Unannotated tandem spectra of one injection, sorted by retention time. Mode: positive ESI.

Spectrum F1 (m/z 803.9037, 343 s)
[462.265,100%]
[463.267,51%]
[337.251,33%]
[480.276,25%]
[538.278,23%]
[554.234,21%]
[560.268,19%]
[536.206,18%]
[227.141,17%]
[500.210,16%]
[126.020,16%]
[481.276,13%]
[319.240,12%]
[556.265,12%]
[518.198,11%]
[538.186,11%]
[520.266,11%]
[540.162,11%]
[485.243,10%]
[484.249,9%]
[516.187,9%]
[208.059,8%]

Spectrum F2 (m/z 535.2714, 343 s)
[462.264,100%]
[148.003,99%]
[484.247,63%]
[502.256,62%]
[500.212,53%]
[337.251,45%]
[413.264,43%]
[395.253,30%]
[463.271,28%]
[520.263,27%]
[319.240,24%]
[518.220,23%]
[208.065,16%]
[338.255,16%]
[227.140,15%]
[126.021,15%]
[501.218,14%]
[485.250,13%]
[480.274,13%]
[519.225,13%]
[159.116,13%]
[359.231,12%]

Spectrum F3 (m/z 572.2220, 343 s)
[516.182,100%]
[554.246,77%]
[534.195,75%]
[517.185,58%]
[570.214,58%]
[555.245,31%]
[552.206,28%]
[572.219,20%]
[518.190,18%]
[535.193,18%]
[536.234,17%]
[536.190,15%]
[411.191,13%]
[418.680,12%]
[537.237,12%]
[556.234,11%]
[292.151,10%]
[538.181,10%]
[319.242,10%]
[394.193,9%]
[549.975,9%]
[308.229,8%]

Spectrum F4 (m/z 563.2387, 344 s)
[554.245,100%]
[560.259,87%]
[561.263,77%]
[525.250,53%]
[536.240,50%]
[524.238,45%]
[337.250,36%]
[517.191,25%]
[506.233,22%]
[507.232,20%]
[504.209,20%]
[516.186,20%]
[555.247,19%]
[557.247,19%]
[224.139,18%]
[556.243,16%]
[518.205,16%]
[234.119,15%]
[126.021,13%]
[212.129,13%]
[522.217,13%]
[317.182,13%]

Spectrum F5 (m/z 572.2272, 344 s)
[516.182,100%]
[554.244,86%]
[534.196,64%]
[552.208,41%]
[517.185,33%]
[535.202,31%]
[355.261,29%]
[518.188,29%]
[572.219,26%]
[570.213,26%]
[356.260,25%]
[536.203,24%]
[553.211,20%]
[555.248,20%]
[110.071,17%]
[515.174,16%]
[537.199,16%]
[519.192,15%]
[455.177,15%]
[556.200,15%]
[156.087,15%]
[554.755,14%]

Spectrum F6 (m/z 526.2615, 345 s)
[462.265,100%]
[337.251,78%]
[148.004,70%]
[484.236,64%]
[474.249,60%]
[520.260,52%]
[413.263,47%]
[463.271,46%]
[474.741,39%]
[227.146,38%]
[319.243,35%]
[395.254,34%]
[503.260,33%]
[209.132,32%]
[199.151,31%]
[352.150,25%]
[396.262,23%]
[485.241,23%]
[237.157,23%]
[159.122,23%]
[521.274,23%]
[502.258,22%]

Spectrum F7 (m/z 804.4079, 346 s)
[462.263,100%]
[463.267,56%]
[480.275,55%]
[337.253,38%]
[500.216,31%]
[538.282,26%]
[554.245,20%]
[518.207,19%]
[560.275,19%]
[484.249,19%]
[502.267,18%]
[227.141,16%]
[516.179,16%]
[338.258,16%]
[536.239,16%]
[199.073,15%]
[413.263,15%]
[520.269,15%]
[214.118,15%]
[498.286,15%]
[481.272,14%]
[521.275,14%]

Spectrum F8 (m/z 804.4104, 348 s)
[462.263,100%]
[480.279,60%]
[538.285,57%]
[337.251,42%]
[560.257,34%]
[500.216,34%]
[319.242,24%]
[555.235,23%]
[463.270,22%]
[520.270,19%]
[779.380,18%]
[534.184,18%]
[464.292,17%]
[554.245,17%]
[502.256,17%]
[413.264,16%]
[530.218,16%]
[554.186,16%]
[448.265,15%]
[498.289,15%]
[518.188,15%]
[561.266,15%]

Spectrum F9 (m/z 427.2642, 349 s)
[427.263,100%]
[136.066,11%]
[173.128,11%]
[139.117,10%]
[355.086,10%]
[146.972,10%]
[182.084,10%]
[282.086,10%]
[345.177,10%]
[142.960,10%]
[113.004,9%]
[242.200,9%]
[78.023,9%]
[339.081,9%]
[104.051,9%]
[120.078,9%]
[178.081,9%]
[225.043,9%]
[282.146,9%]
[162.091,8%]
[235.095,8%]
[250.166,8%]

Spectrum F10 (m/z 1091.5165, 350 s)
[1091.518,100%]
[462.264,45%]
[554.253,32%]
[1088.997,32%]
[1089.492,31%]
[554.212,27%]
[538.274,26%]
[536.191,24%]
[547.272,24%]
[1035.489,23%]
[582.254,22%]
[538.195,22%]
[439.357,21%]
[1088.524,21%]
[1070.466,20%]
[516.191,20%]
[756.985,19%]
[520.173,18%]
[1089.540,18%]
[522.181,17%]
[561.259,17%]
[1075.508,17%]

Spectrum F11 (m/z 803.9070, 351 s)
[462.264,100%]
[554.240,44%]
[463.269,44%]
[500.214,42%]
[480.279,41%]
[337.254,36%]
[518.197,35%]
[560.256,35%]
[258.139,30%]
[208.062,26%]
[120.081,23%]
[555.250,23%]
[520.270,22%]
[555.300,21%]
[413.264,20%]
[159.115,20%]
[605.298,20%]
[538.271,19%]
[723.363,19%]
[159.093,19%]
[721.378,19%]
[558.207,19%]

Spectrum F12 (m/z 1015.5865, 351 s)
[462.266,100%]
[480.275,62%]
[463.269,45%]
[498.286,42%]
[337.242,20%]
[554.247,17%]
[464.275,16%]
[481.280,14%]
[126.020,13%]
[516.289,12%]
[517.310,11%]
[560.256,11%]
[499.294,11%]
[339.252,10%]
[338.253,9%]
[319.241,9%]
[741.866,8%]
[180.033,8%]
[465.278,8%]
[601.738,7%]
[227.852,7%]
[290.996,7%]

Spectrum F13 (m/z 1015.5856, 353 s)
[462.269,100%]
[480.275,91%]
[464.280,70%]
[498.283,56%]
[463.269,42%]
[516.296,29%]
[337.257,28%]
[482.285,28%]
[465.277,26%]
[554.240,26%]
[499.289,24%]
[481.294,24%]
[214.144,22%]
[287.129,20%]
[158.093,20%]
[319.243,20%]
[126.023,19%]
[455.218,15%]
[560.250,15%]
[557.271,15%]
[648.874,13%]
[161.094,13%]

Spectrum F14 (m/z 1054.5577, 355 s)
[538.276,100%]
[539.278,42%]
[462.266,33%]
[502.255,21%]
[520.266,21%]
[413.264,21%]
[464.284,16%]
[500.204,16%]
[540.277,15%]
[964.497,14%]
[560.252,14%]
[946.489,14%]
[534.244,14%]
[998.488,14%]
[481.276,13%]
[963.477,13%]
[552.216,13%]
[337.248,12%]
[390.223,12%]
[498.284,12%]
[480.270,12%]
[428.198,11%]

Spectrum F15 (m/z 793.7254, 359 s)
[173.127,100%]
[316.150,27%]
[201.120,24%]
[554.242,20%]
[175.120,20%]
[462.265,17%]
[767.874,17%]
[618.316,16%]
[741.352,15%]
[536.221,14%]
[247.072,14%]
[136.077,13%]
[480.260,13%]
[464.284,13%]
[473.286,13%]
[456.248,13%]
[286.139,12%]
[171.078,12%]
[337.258,11%]
[213.079,11%]
[147.999,11%]
[519.303,11%]

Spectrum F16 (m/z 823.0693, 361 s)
[316.148,100%]
[173.127,88%]
[201.120,51%]
[219.078,32%]
[811.405,27%]
[711.347,22%]
[811.923,21%]
[554.241,20%]
[245.115,19%]
[732.315,19%]
[711.854,17%]
[560.256,14%]
[155.123,14%]
[811.886,13%]
[342.188,13%]
[562.224,12%]
[229.120,12%]
[362.104,12%]
[174.128,12%]
[254.124,12%]
[536.205,12%]
[561.285,12%]

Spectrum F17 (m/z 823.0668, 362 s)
[173.128,100%]
[201.123,44%]
[316.150,43%]
[811.402,35%]
[554.242,33%]
[812.380,29%]
[817.426,23%]
[171.071,23%]
[317.149,21%]
[560.309,20%]
[594.248,20%]
[811.918,19%]
[230.120,19%]
[136.074,19%]
[384.202,18%]
[619.245,18%]
[294.176,18%]
[157.133,17%]
[556.242,17%]
[300.151,16%]
[560.253,16%]
[788.396,16%]

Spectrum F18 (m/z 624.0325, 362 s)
[622.028,100%]
[540.006,13%]
[477.988,6%]
[558.014,5%]
[455.984,3%]
[624.030,3%]
[393.972,3%]
[413.975,2%]
[475.993,2%]
[331.953,2%]

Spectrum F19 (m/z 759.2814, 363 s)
[583.253,100%]
[584.258,59%]
[297.121,26%]
[759.287,16%]
[201.123,13%]
[554.248,12%]
[129.102,12%]
[585.259,10%]
[110.070,10%]
[173.129,9%]
[229.155,8%]
[565.238,8%]
[319.242,8%]
[175.119,8%]
[741.272,7%]
[558.249,7%]
[687.746,7%]
[159.096,7%]
[727.995,7%]
[583.700,7%]
[120.067,7%]
[325.704,7%]

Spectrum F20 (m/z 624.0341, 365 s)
[622.030,100%]
[540.006,15%]
[477.990,6%]
[558.015,6%]
[475.993,4%]
[393.970,3%]
[455.985,3%]
[624.031,3%]
[413.976,2%]
[415.973,2%]

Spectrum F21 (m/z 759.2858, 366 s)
[583.251,100%]
[297.122,31%]
[584.255,28%]
[554.249,24%]
[560.264,20%]
[323.201,14%]
[311.716,13%]
[331.070,13%]
[342.211,13%]
[233.128,13%]
[110.072,12%]
[487.280,12%]
[462.272,12%]
[734.195,12%]
[754.890,12%]
[407.207,12%]
[571.570,11%]
[145.108,11%]
[555.237,11%]
[571.284,11%]
[584.128,11%]
[169.137,11%]

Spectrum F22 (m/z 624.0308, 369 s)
[622.029,100%]
[540.005,15%]
[477.987,6%]
[558.016,4%]
[624.033,3%]
[475.992,3%]
[393.969,3%]
[415.969,2%]
[331.951,2%]

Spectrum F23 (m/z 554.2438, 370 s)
[554.244,100%]
[536.236,20%]
[537.244,8%]
[518.216,8%]
[519.227,4%]
[552.220,4%]
[500.204,3%]
[457.326,3%]
[534.202,3%]
[377.279,3%]
[552.315,2%]
[279.094,2%]
[491.014,2%]
[529.261,2%]
[531.199,2%]
[501.219,2%]
[458.760,2%]
[418.656,2%]
[287.281,2%]
[352.104,2%]
[168.064,2%]
[464.112,2%]

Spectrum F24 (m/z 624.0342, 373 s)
[622.029,100%]
[540.004,13%]
[477.989,6%]
[558.017,6%]
[393.970,3%]
[475.992,3%]
[624.034,3%]
[413.976,2%]
[455.985,2%]

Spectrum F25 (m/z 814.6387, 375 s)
[173.129,100%]
[316.148,30%]
[219.078,24%]
[201.122,14%]
[674.837,11%]
[174.130,10%]
[804.727,10%]
[554.240,9%]
[171.077,8%]
[309.149,8%]
[738.023,8%]
[304.094,8%]
[317.149,7%]
[419.125,7%]
[676.341,7%]
[362.112,7%]
[609.315,7%]
[286.138,6%]
[298.128,6%]
[562.216,6%]
[229.119,6%]
[248.079,6%]

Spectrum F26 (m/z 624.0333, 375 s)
[622.029,100%]
[540.005,13%]
[477.988,5%]
[558.016,4%]
[624.032,3%]
[393.971,3%]
[475.991,2%]
[455.987,2%]
[541.008,2%]

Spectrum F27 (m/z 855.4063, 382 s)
[173.129,100%]
[316.148,49%]
[201.120,43%]
[362.099,30%]
[573.241,25%]
[462.268,24%]
[574.304,23%]
[344.087,20%]
[619.257,19%]
[104.049,19%]
[343.124,18%]
[464.300,17%]
[136.038,16%]
[546.256,16%]
[563.218,16%]
[656.659,16%]
[136.079,15%]
[342.129,15%]
[648.215,15%]
[231.093,15%]
[247.073,15%]
[606.194,15%]

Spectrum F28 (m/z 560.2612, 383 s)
[560.258,100%]
[524.234,23%]
[558.244,22%]
[462.277,19%]
[506.229,18%]
[538.251,16%]
[119.088,15%]
[520.231,15%]
[554.220,14%]
[556.258,12%]
[526.253,12%]
[464.276,11%]
[242.010,11%]
[175.156,10%]
[522.231,9%]
[433.680,9%]
[525.249,9%]
[295.241,9%]
[241.179,9%]
[250.178,9%]
[291.166,8%]
[516.186,8%]

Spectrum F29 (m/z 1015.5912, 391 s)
[480.275,100%]
[462.266,89%]
[464.281,85%]
[481.284,47%]
[465.286,40%]
[337.248,39%]
[463.265,34%]
[498.286,34%]
[500.299,31%]
[482.290,26%]
[538.250,23%]
[1015.597,21%]
[516.291,21%]
[210.195,20%]
[262.095,20%]
[706.712,19%]
[129.104,18%]
[962.210,18%]
[847.399,16%]
[1007.393,16%]
[501.313,16%]
[554.225,16%]

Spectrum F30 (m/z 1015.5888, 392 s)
[462.264,100%]
[464.277,93%]
[463.267,42%]
[480.268,35%]
[465.286,29%]
[498.289,27%]
[499.294,21%]
[500.311,21%]
[456.193,16%]
[337.252,15%]
[508.243,14%]
[538.241,14%]
[484.300,14%]
[504.265,14%]
[481.273,14%]
[409.240,13%]
[717.957,13%]
[596.298,13%]
[172.139,13%]
[608.387,13%]
[677.570,13%]
[489.291,13%]

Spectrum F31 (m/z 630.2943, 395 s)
[538.250,100%]
[556.266,35%]
[539.260,31%]
[492.214,11%]
[264.104,11%]
[183.076,10%]
[536.227,10%]
[563.883,9%]
[520.227,9%]
[593.177,9%]
[443.676,9%]
[373.159,8%]
[149.136,8%]
[499.766,8%]
[162.025,8%]
[618.313,8%]
[131.030,8%]
[184.169,7%]
[301.212,7%]
[489.194,7%]
[175.149,7%]
[466.873,7%]

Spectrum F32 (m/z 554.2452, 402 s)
[554.246,100%]
[536.235,12%]
[538.250,12%]
[537.237,10%]
[500.210,7%]
[246.197,7%]
[539.250,6%]
[275.926,6%]
[518.219,6%]
[502.309,5%]
[343.106,5%]
[473.168,5%]
[153.056,5%]
[509.262,5%]
[144.098,5%]
[223.100,5%]
[266.143,5%]
[299.233,5%]
[475.435,5%]
[310.884,5%]
[459.033,5%]
[232.072,5%]

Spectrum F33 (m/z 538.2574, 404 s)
[538.251,100%]
[502.242,40%]
[395.253,37%]
[484.245,33%]
[413.268,26%]
[148.004,25%]
[359.234,24%]
[520.257,24%]
[503.267,23%]
[536.231,21%]
[504.271,19%]
[407.091,17%]
[377.245,17%]
[521.235,16%]
[396.259,15%]
[485.252,15%]
[63.974,13%]
[414.275,13%]
[390.707,13%]
[376.144,13%]
[530.325,12%]
[150.062,12%]

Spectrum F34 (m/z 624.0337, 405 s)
[622.029,100%]
[540.007,14%]
[477.988,5%]
[558.015,5%]
[624.031,3%]
[393.969,3%]
[415.973,3%]
[475.993,3%]
[455.987,3%]
[541.007,3%]
[331.953,2%]
[413.974,2%]

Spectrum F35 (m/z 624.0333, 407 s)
[622.029,100%]
[540.004,14%]
[558.015,6%]
[477.989,5%]
[393.969,4%]
[455.987,3%]
[475.992,3%]
[624.031,3%]
[415.970,2%]

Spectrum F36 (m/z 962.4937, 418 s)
[507.133,100%]
[120.081,44%]
[491.739,39%]
[423.362,38%]
[660.303,34%]
[247.205,34%]
[339.096,27%]
[554.242,26%]
[508.123,26%]
[441.368,25%]
[762.785,25%]
[570.072,25%]
[914.978,24%]
[115.085,24%]
[785.671,24%]
[489.126,23%]
[940.553,23%]
[226.119,23%]
[646.309,23%]
[231.214,23%]
[837.452,23%]
[106.030,23%]

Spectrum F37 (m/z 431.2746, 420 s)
[431.277,100%]
[374.675,14%]
[284.914,14%]
[318.396,14%]
[313.209,13%]
[257.145,12%]
[307.050,11%]
[329.179,11%]
[138.065,11%]
[239.070,11%]
[305.206,11%]
[355.263,11%]
[183.149,11%]
[360.133,11%]
[228.180,10%]
[254.110,10%]
[301.243,10%]
[276.939,10%]
[189.005,10%]
[205.202,10%]
[329.089,10%]
[139.014,10%]

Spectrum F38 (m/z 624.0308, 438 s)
[622.028,100%]
[540.005,13%]
[558.015,4%]
[477.988,4%]
[475.993,4%]
[624.032,3%]
[393.969,3%]
[455.984,3%]
[415.971,3%]
[541.010,2%]
[331.952,2%]

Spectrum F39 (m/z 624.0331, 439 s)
[622.029,100%]
[540.004,14%]
[558.018,5%]
[477.988,5%]
[393.970,3%]
[475.993,3%]
[455.988,3%]
[624.032,3%]
[415.972,3%]
[413.976,2%]

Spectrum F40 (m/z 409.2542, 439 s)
[409.252,100%]
[120.080,18%]
[290.923,17%]
[234.159,17%]
[244.171,17%]
[357.218,16%]
[296.886,16%]
[213.053,15%]
[184.074,15%]
[337.201,14%]
[251.165,14%]
[302.109,14%]
[163.147,13%]
[272.098,13%]
[189.161,13%]
[309.169,13%]
[101.006,13%]
[111.116,12%]
[130.047,12%]
[304.975,12%]
[317.013,12%]
[193.998,12%]

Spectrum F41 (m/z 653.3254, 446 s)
[477.296,100%]
[653.323,41%]
[478.301,40%]
[479.315,29%]
[215.137,19%]
[501.112,16%]
[417.862,15%]
[566.244,14%]
[240.133,14%]
[424.209,13%]
[556.831,13%]
[104.975,13%]
[448.797,13%]
[430.235,12%]
[516.668,12%]
[167.090,12%]
[545.760,12%]
[580.963,12%]
[225.961,12%]
[554.286,12%]
[171.112,12%]
[217.125,12%]

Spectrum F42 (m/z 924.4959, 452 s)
[423.365,100%]
[145.051,44%]
[424.372,37%]
[405.345,32%]
[189.163,28%]
[177.162,27%]
[203.179,26%]
[184.072,26%]
[538.234,23%]
[159.082,22%]
[567.393,22%]
[155.120,22%]
[141.019,21%]
[128.042,20%]
[112.075,20%]
[127.036,20%]
[163.063,19%]
[298.171,18%]
[217.188,17%]
[219.177,17%]
[429.752,17%]
[487.870,16%]

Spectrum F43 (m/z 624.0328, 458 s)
[622.029,100%]
[540.004,12%]
[477.987,5%]
[558.015,4%]
[455.986,3%]
[393.969,3%]
[475.992,2%]
[415.972,2%]
[624.028,2%]

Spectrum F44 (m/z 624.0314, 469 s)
[622.028,100%]
[540.005,15%]
[477.987,6%]
[558.018,4%]
[624.033,3%]
[393.969,3%]
[455.989,3%]
[415.971,3%]
[475.993,3%]
[541.006,2%]

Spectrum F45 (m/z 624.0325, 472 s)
[622.029,100%]
[540.006,13%]
[477.986,5%]
[558.016,4%]
[475.992,3%]
[624.034,3%]
[541.006,2%]
[393.970,2%]
[455.987,2%]
[415.973,2%]

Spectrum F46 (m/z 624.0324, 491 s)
[622.029,100%]
[540.006,13%]
[558.015,5%]
[477.987,4%]
[475.992,4%]
[624.035,3%]
[393.971,3%]
[455.987,3%]
[541.008,3%]

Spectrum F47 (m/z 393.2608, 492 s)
[393.259,100%]
[139.057,9%]
[184.074,9%]
[244.053,9%]
[292.057,8%]
[217.201,8%]
[313.285,8%]
[235.223,8%]
[318.995,8%]
[284.095,8%]
[186.964,8%]
[130.998,7%]
[173.133,7%]
[250.941,7%]
[353.959,7%]
[280.897,7%]
[188.054,7%]
[189.005,7%]
[235.196,7%]
[168.958,7%]
[242.944,7%]
[298.990,7%]

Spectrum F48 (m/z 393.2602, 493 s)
[393.259,100%]
[375.247,8%]
[215.983,7%]
[391.247,7%]
[247.926,6%]
[310.060,6%]
[311.014,6%]
[189.005,6%]
[211.977,6%]
[280.081,6%]
[248.978,6%]
[123.118,6%]
[264.940,6%]
[335.201,6%]
[241.009,6%]
[338.254,5%]
[138.984,5%]
[267.972,5%]
[297.991,5%]
[321.968,5%]
[351.208,5%]
[149.023,5%]

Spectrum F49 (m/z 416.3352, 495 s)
[416.332,100%]
[145.045,25%]
[144.102,19%]
[343.191,18%]
[136.931,14%]
[132.041,14%]
[236.976,14%]
[245.011,13%]
[161.135,13%]
[265.971,13%]
[295.893,13%]
[357.111,13%]
[226.957,13%]
[339.261,13%]
[97.098,12%]
[109.099,12%]
[261.199,12%]
[119.087,12%]
[162.109,12%]
[183.114,12%]
[257.023,12%]
[332.887,12%]

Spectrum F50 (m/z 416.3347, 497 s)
[416.333,100%]
[414.366,23%]
[144.100,17%]
[145.048,17%]
[339.242,15%]
[359.243,15%]
[225.005,15%]
[106.071,13%]
[244.065,13%]
[123.116,13%]
[186.002,13%]
[164.995,12%]
[118.919,12%]
[159.000,12%]
[105.071,12%]
[351.436,12%]
[133.065,12%]
[260.068,12%]
[358.233,12%]
[125.100,11%]
[149.054,11%]
[343.058,11%]

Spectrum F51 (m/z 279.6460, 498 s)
[184.072,100%]
[240.100,62%]
[136.930,62%]
[118.922,50%]
[124.999,44%]
[162.946,28%]
[104.106,28%]
[154.939,24%]
[180.957,21%]
[166.062,20%]
[241.104,18%]
[97.967,16%]
[220.076,16%]
[112.990,15%]
[181.023,15%]
[156.892,13%]
[240.031,13%]
[210.970,12%]
[135.919,12%]
[200.979,12%]
[239.085,11%]
[225.076,11%]

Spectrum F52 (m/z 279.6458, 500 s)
[184.073,100%]
[124.999,72%]
[162.944,62%]
[136.930,55%]
[240.097,32%]
[180.954,30%]
[135.926,28%]
[156.891,26%]
[118.920,23%]
[140.919,23%]
[166.064,22%]
[172.953,22%]
[195.953,21%]
[222.016,21%]
[181.025,20%]
[137.063,20%]
[212.902,17%]
[112.988,16%]
[159.125,16%]
[98.983,15%]
[221.046,15%]
[133.902,14%]

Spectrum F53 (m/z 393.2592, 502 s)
[391.241,100%]
[393.263,32%]
[135.116,18%]
[337.201,14%]
[110.074,14%]
[184.070,14%]
[244.828,11%]
[302.104,11%]
[161.010,10%]
[280.981,10%]
[363.237,10%]
[256.941,9%]
[315.961,9%]
[240.117,9%]
[158.996,9%]
[266.972,9%]
[100.994,9%]
[104.110,9%]
[231.027,9%]
[255.206,9%]
[277.091,9%]
[105.003,9%]

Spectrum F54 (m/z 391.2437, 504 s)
[391.244,100%]
[231.042,17%]
[184.072,16%]
[215.002,14%]
[257.079,13%]
[310.032,13%]
[349.045,12%]
[199.919,12%]
[277.001,12%]
[280.074,12%]
[136.929,11%]
[234.894,11%]
[132.011,11%]
[280.978,11%]
[284.938,11%]
[215.051,11%]
[311.952,11%]
[125.000,10%]
[158.924,10%]
[181.030,10%]
[268.992,10%]
[301.143,10%]

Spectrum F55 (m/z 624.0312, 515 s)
[622.029,100%]
[540.004,13%]
[477.988,6%]
[558.016,5%]
[393.970,3%]
[455.990,3%]
[413.976,2%]
[475.996,2%]

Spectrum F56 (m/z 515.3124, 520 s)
[459.247,100%]
[104.107,48%]
[313.271,26%]
[146.981,17%]
[478.328,15%]
[460.250,13%]
[184.073,9%]
[180.956,7%]
[485.775,6%]
[479.332,6%]
[240.100,5%]
[515.316,4%]
[162.946,4%]
[486.277,4%]
[449.202,3%]
[467.207,3%]
[198.965,3%]
[181.024,3%]
[314.277,3%]
[415.221,2%]
[431.189,2%]
[163.016,2%]

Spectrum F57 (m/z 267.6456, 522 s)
[184.073,100%]
[136.930,90%]
[118.921,68%]
[162.946,67%]
[180.955,44%]
[104.108,42%]
[112.990,35%]
[198.968,33%]
[131.000,25%]
[192.958,22%]
[154.943,21%]
[125.001,15%]
[208.001,14%]
[228.975,13%]
[226.004,12%]
[240.031,12%]
[143.037,12%]
[143.008,12%]
[98.981,12%]
[135.924,11%]
[149.037,10%]
[163.977,10%]

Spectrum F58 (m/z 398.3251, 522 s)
[398.325,100%]
[115.963,36%]
[184.072,28%]
[319.190,24%]
[241.148,21%]
[313.200,19%]
[117.960,19%]
[316.985,17%]
[185.983,17%]
[140.145,16%]
[345.799,16%]
[267.736,15%]
[327.981,15%]
[149.147,15%]
[320.192,14%]
[186.015,14%]
[219.206,14%]
[268.117,14%]
[288.138,14%]
[292.302,14%]
[316.956,14%]
[279.063,14%]

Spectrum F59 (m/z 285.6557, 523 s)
[184.073,100%]
[162.946,74%]
[136.931,65%]
[180.961,63%]
[125.001,49%]
[210.966,46%]
[118.920,44%]
[198.971,38%]
[112.990,33%]
[154.941,30%]
[192.956,30%]
[172.954,29%]
[130.999,27%]
[104.108,26%]
[166.062,20%]
[240.034,20%]
[240.102,19%]
[216.975,17%]
[226.011,15%]
[266.282,15%]
[213.966,15%]
[139.028,14%]

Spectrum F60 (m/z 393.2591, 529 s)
[393.259,100%]
[335.148,31%]
[317.180,28%]
[205.023,23%]
[353.195,20%]
[143.001,19%]
[335.192,19%]
[333.149,17%]
[187.008,17%]
[183.004,16%]
[184.071,15%]
[297.981,15%]
[351.163,15%]
[201.030,14%]
[199.033,14%]
[95.083,13%]
[153.020,13%]
[176.988,13%]
[279.236,13%]
[177.016,13%]
[220.041,12%]
[179.035,12%]

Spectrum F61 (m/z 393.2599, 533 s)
[393.259,100%]
[333.153,15%]
[335.141,12%]
[152.006,11%]
[205.028,11%]
[181.012,11%]
[179.030,10%]
[373.967,9%]
[391.240,9%]
[137.050,9%]
[231.009,8%]
[169.013,8%]
[183.012,8%]
[159.025,7%]
[189.010,7%]
[138.988,7%]
[317.176,7%]
[189.989,7%]
[311.179,7%]
[195.097,7%]
[167.044,6%]
[176.999,6%]

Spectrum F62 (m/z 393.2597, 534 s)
[393.261,100%]
[335.145,19%]
[179.012,16%]
[182.995,13%]
[174.983,11%]
[171.029,10%]
[311.189,8%]
[260.087,8%]
[177.007,8%]
[197.016,8%]
[333.147,8%]
[219.047,7%]
[335.190,7%]
[166.990,7%]
[252.065,7%]
[170.998,6%]
[353.203,6%]
[98.972,6%]
[203.018,6%]
[240.102,6%]
[297.984,6%]
[90.947,6%]

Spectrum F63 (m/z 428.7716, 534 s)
[335.187,100%]
[317.181,78%]
[184.072,64%]
[321.209,53%]
[353.197,39%]
[166.058,32%]
[333.283,31%]
[224.110,27%]
[337.180,27%]
[192.957,25%]
[283.152,24%]
[240.096,24%]
[251.096,23%]
[339.229,23%]
[210.968,22%]
[246.978,22%]
[357.229,21%]
[420.177,21%]
[176.042,20%]
[86.099,20%]
[172.997,20%]
[198.050,20%]

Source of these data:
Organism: Mus musculus
Acquired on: maXis
Preparation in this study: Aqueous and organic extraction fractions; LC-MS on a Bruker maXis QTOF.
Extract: aqueous
Study: Mouse dataset
Keywords: Mouse
